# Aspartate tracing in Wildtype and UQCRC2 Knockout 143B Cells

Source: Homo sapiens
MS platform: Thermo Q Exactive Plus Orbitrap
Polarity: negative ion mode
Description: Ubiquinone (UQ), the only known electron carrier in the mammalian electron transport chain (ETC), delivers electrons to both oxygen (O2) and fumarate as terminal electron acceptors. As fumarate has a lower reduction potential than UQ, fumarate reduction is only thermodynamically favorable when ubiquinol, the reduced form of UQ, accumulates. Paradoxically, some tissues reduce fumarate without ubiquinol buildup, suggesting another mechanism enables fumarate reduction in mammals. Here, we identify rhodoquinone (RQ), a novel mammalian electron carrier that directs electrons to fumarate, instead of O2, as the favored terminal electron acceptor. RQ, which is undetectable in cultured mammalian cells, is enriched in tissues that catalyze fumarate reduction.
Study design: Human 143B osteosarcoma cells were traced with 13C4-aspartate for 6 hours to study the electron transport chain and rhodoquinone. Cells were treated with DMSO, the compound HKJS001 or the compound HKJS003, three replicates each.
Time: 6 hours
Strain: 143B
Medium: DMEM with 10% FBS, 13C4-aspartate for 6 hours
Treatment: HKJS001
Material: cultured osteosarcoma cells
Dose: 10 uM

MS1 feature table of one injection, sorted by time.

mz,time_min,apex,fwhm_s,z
137.023,12.26,3.6e4,66,-
116.923,12.26,3.0e4,7,-
140.034,12.26,3.0e4,20,-
143.034,12.29,3.1e4,105,-
144.065,12.29,2.6e4,29,-
342.798,12.29,2.6e4,29,-
154.094,12.29,2.3e4,7,-
93.030,12.29,2.3e4,12,-
161.912,12.29,2.3e4,9,-
99.924,12.31,1.7e5,29,-
162.956,12.31,5.0e4,224,-
339.796,12.31,4.8e4,13,-
134.959,12.31,4.0e4,42,-
334.797,12.31,3.6e4,32,1
400.762,12.31,2.8e4,34,-
273.891,12.31,2.7e4,38,-
186.157,12.31,2.7e4,39,-
179.070,12.31,2.4e4,6,-
157.128,12.34,6.4e4,22,-
156.907,12.34,2.7e4,19,-
94.036,12.36,2.0e5,26,-
157.115,12.36,6.0e4,13,-
156.894,12.36,5.4e4,50,-
108.020,12.36,3.6e4,10,-
133.064,12.36,3.3e4,105,-
164.107,12.36,2.7e4,19,-
338.795,12.36,4.5e4,26,-
234.872,12.38,2.4e5,70,-
98.023,12.38,2.1e5,10,-
157.129,12.38,6.7e4,7,-
340.795,12.38,6.0e4,32,-
337.796,12.38,5.0e4,24,-
125.899,12.38,4.0e4,9,-
91.930,12.38,3.1e4,50,-
158.892,12.41,3.7e4,44,-
156.138,12.41,2.9e4,18,-
179.055,12.41,2.4e4,23,-
141.018,12.41,2.3e4,13,-
162.892,12.43,9.1e4,50,-
161.893,12.43,4.8e4,35,-
144.073,12.46,3.4e4,102,-
164.894,12.46,3.2e4,57,-
120.044,12.46,3.1e4,42,-
206.046,12.46,3.0e4,34,-
102.063,12.46,2.6e4,9,-
132.029,12.46,2.4e4,12,-
109.039,12.48,2.3e5,38,-
98.023,12.48,2.2e5,36,-
242.872,12.48,1.7e5,42,-
236.870,12.48,1.5e5,57,-
83.024,12.48,1.4e5,6,-
74.023,12.48,1.2e5,163,-
148.050,12.48,9.8e4,4,-
122.035,12.48,9.2e4,4,-
136.050,12.48,7.3e4,6,-
92.024,12.48,6.4e4,7,-
118.040,12.48,6.4e4,4,-
160.891,12.48,5.9e4,51,-
159.893,12.48,5.6e4,61,-
121.051,12.48,5.3e4,10,-
130.040,12.48,4.9e4,16,-
231.014,12.48,4.5e4,13,-
82.040,12.48,4.4e4,7,-
150.066,12.48,4.4e4,10,-
124.050,12.48,4.4e4,9,-
99.018,12.48,4.2e4,10,-
175.061,12.48,4.0e4,12,-
107.024,12.48,3.2e4,6,-
116.932,12.48,3.0e4,6,-
153.054,12.48,2.8e4,32,-
113.034,12.48,2.5e4,12,-
172.969,12.48,2.3e4,22,-
152.034,12.48,2.3e4,20,-
211.169,12.48,2.3e4,19,-
101.023,12.51,2.2e5,31,-
239.871,12.51,1.5e5,63,-
154.946,12.51,9.9e4,162,-
157.115,12.51,7.9e4,19,-
318.848,12.51,3.1e4,25,-
135.970,12.51,2.7e4,17,-
93.030,12.51,2.4e4,6,-
241.869,12.51,2.4e4,31,-
183.065,12.51,2.3e4,9,-
265.057,12.53,5.6e4,19,-
125.898,12.53,3.8e4,7,-
130.058,12.53,2.3e4,7,-
157.117,12.55,4.2e4,6,-
265.044,12.55,4.1e4,19,-
146.100,12.55,3.7e4,17,-
115.919,12.55,3.2e4,34,-
137.890,12.55,2.9e4,45,-
243.081,12.55,2.7e4,17,-
313.185,12.56,2.4e4,13,-
151.075,12.58,4.0e4,147,-
157.129,12.60,6.5e4,16,-
137.023,12.60,3.5e4,26,-
84.008,12.60,2.8e4,26,-
110.974,12.60,2.5e4,13,-
157.013,12.60,2.4e4,13,-
126.055,12.63,3.8e4,29,-
185.090,12.63,2.4e4,12,-
100.932,12.63,2.3e4,9,-
203.088,12.65,6.9e4,23,-
116.932,12.65,2.9e4,6,-
184.097,12.65,2.8e4,31,-
186.084,12.65,2.4e4,19,-
175.024,12.68,6.5e4,15,-
78.965,12.68,2.7e4,19,-
125.899,12.70,3.8e4,12,-
462.003,12.70,2.6e4,17,-
156.110,12.70,2.4e4,6,-
139.039,12.70,2.3e4,17,-
157.117,12.72,4.6e4,7,-
108.020,12.72,3.6e4,19,-
186.157,12.72,2.3e4,7,-
445.941,12.73,4.2e4,15,-
110.023,12.75,2.2e5,10,-
172.060,12.75,4.4e4,15,-
243.061,12.75,3.1e4,12,-
177.902,12.75,2.9e4,25,-
324.075,12.75,1.0e5,13,1
447.941,12.75,5.5e4,14,1
444.942,12.75,4.3e4,12,-
323.072,12.75,4.2e4,15,-
440.021,12.75,4.2e4,15,-
306.065,12.77,8.7e4,13,-
216.050,12.77,7.8e4,15,-
342.031,12.77,6.9e4,16,-
233.030,12.77,5.0e4,16,-
196.060,12.77,4.4e4,15,-
125.899,12.77,3.9e4,6,-
305.061,12.77,3.8e4,13,-
441.943,12.77,3.2e4,16,-
417.993,12.77,2.9e4,12,-
217.853,12.77,2.8e4,23,-
161.912,12.77,2.7e4,6,-
663.114,12.77,2.6e4,12,-
152.070,12.77,2.4e4,6,-
198.917,12.77,2.4e4,10,-
284.041,12.78,7.0e4,15,1
440.008,12.78,5.6e4,16,1
358.018,12.78,4.4e4,13,1
364.026,12.78,3.7e4,17,1
343.047,12.78,3.4e4,16,1
446.942,12.78,2.9e4,13,-
99.019,12.80,2.4e4,15,-
157.129,12.82,6.6e4,17,-
304.056,12.82,4.8e4,13,-
136.995,12.82,3.6e4,114,-
159.526,12.82,3.6e4,9,-
124.050,12.82,3.5e4,10,-
461.990,12.82,3.1e4,17,-
175.061,12.82,2.7e4,7,-
183.065,12.82,2.6e4,6,-
162.066,12.82,2.6e4,13,-
295.831,12.82,2.5e4,20,-
270.888,12.82,2.3e4,80,-
364.013,12.83,2.7e4,16,-
184.097,12.85,3.2e4,20,-
177.091,12.85,2.6e4,9,-
294.831,12.87,8.1e4,20,-
105.033,12.87,3.4e4,105,-
227.960,12.87,2.6e4,9,-
141.018,12.87,2.3e4,12,-
209.008,12.89,1.4e5,20,-
125.899,12.89,3.2e4,16,-
165.054,12.89,2.6e4,17,-
165.018,12.92,1.2e5,28,-
108.020,12.92,3.5e4,13,-
164.115,12.92,3.2e4,16,-
156.907,12.94,3.2e4,23,-
90.922,12.94,2.8e4,13,-
161.893,12.94,2.7e4,13,-
152.070,12.94,2.6e4,7,-
111.080,12.94,2.3e4,15,-
157.117,12.97,4.8e4,12,-
176.894,12.97,4.5e4,108,-
105.018,12.97,2.8e4,41,-
144.065,12.99,3.8e4,29,-
107.024,12.99,3.6e4,7,-
125.034,12.99,3.2e4,9,-
194.945,12.99,3.0e4,28,-
150.091,12.99,2.3e4,6,-
132.055,13.02,2.1e5,9,-
148.050,13.02,8.1e4,7,-
122.035,13.02,7.6e4,7,-
134.035,13.02,6.6e4,23,-
105.044,13.02,6.3e4,7,-
130.040,13.02,6.0e4,16,-
118.040,13.02,5.9e4,9,-
157.128,13.02,5.7e4,9,-
133.051,13.02,5.4e4,7,-
136.050,13.02,5.3e4,7,-
150.066,13.02,5.0e4,9,-
140.070,13.02,4.5e4,87,-
175.061,13.02,4.1e4,7,-
189.077,13.02,4.1e4,6,-
162.066,13.02,4.1e4,6,-
187.061,13.02,3.8e4,9,-
135.055,13.02,3.3e4,9,-
172.969,13.02,2.9e4,22,-
119.024,13.02,2.7e4,6,-
196.928,13.02,2.7e4,10,-
110.035,13.02,2.7e4,6,-
201.077,13.02,2.5e4,7,-
152.034,13.02,2.3e4,9,-
122.966,13.02,2.3e4,13,-
211.169,13.04,2.6e4,28,-
77.968,13.06,3.2e4,60,-
126.091,13.06,2.9e4,20,-
168.910,13.06,2.9e4,26,-
97.064,13.06,2.8e4,10,-
139.111,13.06,2.3e4,12,-
115.919,13.09,3.5e4,47,-
238.108,13.09,3.5e4,25,-
107.933,13.09,2.9e4,19,-
119.034,13.11,2.9e4,20,-
140.034,13.11,2.4e4,7,-
165.091,13.11,2.3e4,6,-
88.039,13.14,1.6e5,44,-
157.129,13.14,6.8e4,9,-
213.083,13.14,4.2e4,19,-
118.008,13.14,3.4e4,42,-
187.106,13.14,2.4e4,6,-
98.023,13.16,2.1e5,60,-
120.055,13.16,1.4e5,7,-
118.040,13.16,1.3e5,13,-
130.040,13.16,9.7e4,9,-
186.077,13.16,7.9e4,7,-
174.107,13.16,5.7e4,23,-
198.077,13.16,5.6e4,6,-
146.071,13.16,5.5e4,6,-
293.063,13.16,5.2e4,22,-
201.077,13.16,4.3e4,7,-
88.002,13.16,3.8e4,29,-
144.055,13.16,3.7e4,7,-
206.046,13.16,3.6e4,22,-
120.044,13.16,3.1e4,7,-
84.008,13.16,3.1e4,38,-
151.050,13.16,3.0e4,10,-
384.192,13.16,2.4e4,23,-
122.035,13.18,2.3e5,6,-
148.050,13.18,2.2e5,7,-
136.050,13.18,1.7e5,7,-
134.035,13.18,1.6e5,9,-
163.061,13.18,1.6e5,9,-
91.029,13.18,1.5e5,15,-
92.024,13.18,1.4e5,13,-
121.051,13.18,1.4e5,9,-
157.051,13.18,1.2e5,10,-
133.051,13.18,1.1e5,6,-
107.024,13.18,1.1e5,6,-
123.055,13.18,1.1e5,10,-
105.044,13.18,1.1e5,13,-
162.066,13.18,1.0e5,7,-
150.066,13.18,1.0e5,7,-
124.050,13.18,9.5e4,9,-
175.061,13.18,9.3e4,9,-
147.066,13.18,9.0e4,6,-
108.019,13.18,8.9e4,7,-
187.061,13.18,7.4e4,7,-
189.077,13.18,7.1e4,7,-
110.035,13.18,6.9e4,6,-
99.019,13.18,6.4e4,10,-
82.040,13.18,6.3e4,16,-
202.072,13.18,6.2e4,6,-
119.024,13.18,5.8e4,7,-
172.062,13.18,5.5e4,6,-
146.035,13.18,5.0e4,7,-
228.088,13.18,4.3e4,3,-
135.055,13.18,4.2e4,25,-
152.045,13.18,4.2e4,12,-
113.034,13.18,4.1e4,23,-
183.066,13.18,4.0e4,7,-
210.077,13.18,4.0e4,10,-
139.050,13.18,3.8e4,6,-
156.077,13.18,3.6e4,15,-
176.082,13.18,3.6e4,12,-
108.020,13.18,3.4e4,15,-
179.055,13.18,2.9e4,17,-
123.019,13.18,2.8e4,10,-
127.050,13.18,2.6e4,9,-
225.089,13.18,2.5e4,3,-
201.149,13.18,2.3e4,9,-
235.078,13.19,2.4e4,17,-
94.036,13.21,2.1e5,47,-
178.058,13.21,5.7e4,23,-
99.044,13.21,4.8e4,198,-
253.076,13.21,2.7e4,22,-
170.899,13.21,2.5e4,17,-
78.965,13.21,2.3e4,6,-
195.085,13.23,7.2e4,26,-
157.115,13.23,7.1e4,31,-
125.899,13.23,4.2e4,10,-
108.044,13.23,4.1e4,191,-
139.039,13.23,2.8e4,6,-
195.138,13.26,3.0e4,52,-
184.097,13.28,2.5e4,15,-
140.034,13.28,2.5e4,12,-
131.034,13.31,6.6e4,15,-
193.046,13.31,2.9e4,30,-
154.069,13.33,3.0e4,30,-
214.189,13.33,2.7e4,6,-
165.054,13.33,2.6e4,15,-
157.115,13.35,6.3e4,19,-
126.055,13.35,3.2e4,86,-
133.990,13.35,3.1e4,16,-
100.924,13.35,3.1e4,12,-
150.055,13.35,2.4e4,16,-
87.044,13.38,1.9e5,93,-
157.130,13.38,5.3e4,4,-
100.039,13.38,4.2e4,150,-
113.034,13.38,3.0e4,6,-
101.023,13.40,2.3e5,16,-
94.036,13.40,2.0e5,23,-
99.924,13.40,1.6e5,52,-
156.138,13.40,2.4e4,6,-
157.129,13.43,6.3e4,22,-
156.102,13.43,3.5e4,70,-
153.055,13.43,2.7e4,12,-
138.909,13.45,2.9e4,10,-
105.018,13.45,2.9e4,9,-
214.070,13.48,4.5e4,47,-
187.106,13.48,2.5e4,6,-
134.035,13.52,9.4e4,15,-
118.040,13.52,8.5e4,15,-
130.040,13.52,8.2e4,13,-
187.061,13.52,4.0e4,7,-
202.072,13.52,3.0e4,16,-
165.054,13.52,2.6e4,10,-
133.039,13.52,2.6e4,7,-
141.018,13.52,2.5e4,6,-
100.003,13.52,2.3e4,7,-
115.039,13.55,2.4e5,38,-
114.933,13.55,2.3e5,13,-
136.995,13.55,3.3e4,58,-
160.050,13.55,3.2e4,13,-
201.077,13.55,3.0e4,6,-
75.993,13.55,2.9e4,19,-
78.965,13.55,2.6e4,13,-
157.128,13.57,6.5e4,22,-
116.932,13.57,3.0e4,17,-
211.169,13.57,2.9e4,15,-
194.946,13.57,2.3e4,9,-
157.116,13.60,6.2e4,12,-
116.923,13.60,3.1e4,6,-
166.061,13.60,2.4e4,15,-
209.008,13.60,2.4e4,7,-
122.035,13.62,1.3e5,17,-
136.050,13.62,9.7e4,17,-
105.044,13.62,6.9e4,15,-
189.077,13.62,5.7e4,13,-
177.077,13.62,3.6e4,7,-
138.909,13.62,3.1e4,25,-
186.157,13.62,2.5e4,29,-
115.002,13.62,2.5e4,25,-
74.992,13.65,1.7e5,188,-
195.032,13.65,2.9e4,13,-
162.959,13.65,2.4e4,6,-
164.107,13.65,2.4e4,26,-
108.019,13.67,5.9e4,10,-
110.035,13.67,4.7e4,9,-
125.034,13.67,4.3e4,20,-
198.077,13.67,3.3e4,7,-
105.018,13.67,3.2e4,35,-
152.070,13.67,3.2e4,13,-
195.138,13.67,3.1e4,31,-
108.020,13.67,3.0e4,13,-
144.055,13.67,3.0e4,9,-
116.932,13.67,2.8e4,15,-
127.050,13.67,2.5e4,10,-
237.134,13.67,2.4e4,4,-
228.088,13.67,2.3e4,7,-
143.034,13.69,2.8e4,20,-
152.034,13.69,2.3e4,18,-
184.097,13.72,3.2e4,32,-
120.044,13.72,2.8e4,9,-
126.091,13.72,2.8e4,12,-
176.935,13.72,2.4e4,7,-
111.080,13.72,2.3e4,13,-
157.130,13.74,6.4e4,7,-
187.106,13.74,2.4e4,7,-
181.086,13.77,4.2e4,128,-
198.112,13.77,2.8e4,13,-
149.059,13.77,2.4e4,39,-
91.930,13.79,3.3e4,51,-
177.902,13.79,2.5e4,13,-
116.070,13.82,2.2e5,10,-
157.115,13.82,6.2e4,7,-
116.923,13.82,3.0e4,6,-
152.070,13.82,2.8e4,16,-
116.932,13.82,2.5e4,7,-
99.044,13.84,3.9e4,28,-
157.128,13.86,6.9e4,15,-
125.034,13.86,2.8e4,16,-
141.018,13.86,2.4e4,19,-
88.003,13.89,2.8e4,38,-
122.043,13.89,2.5e4,9,-
118.925,13.91,1.4e5,163,-
116.932,13.91,2.8e4,6,-
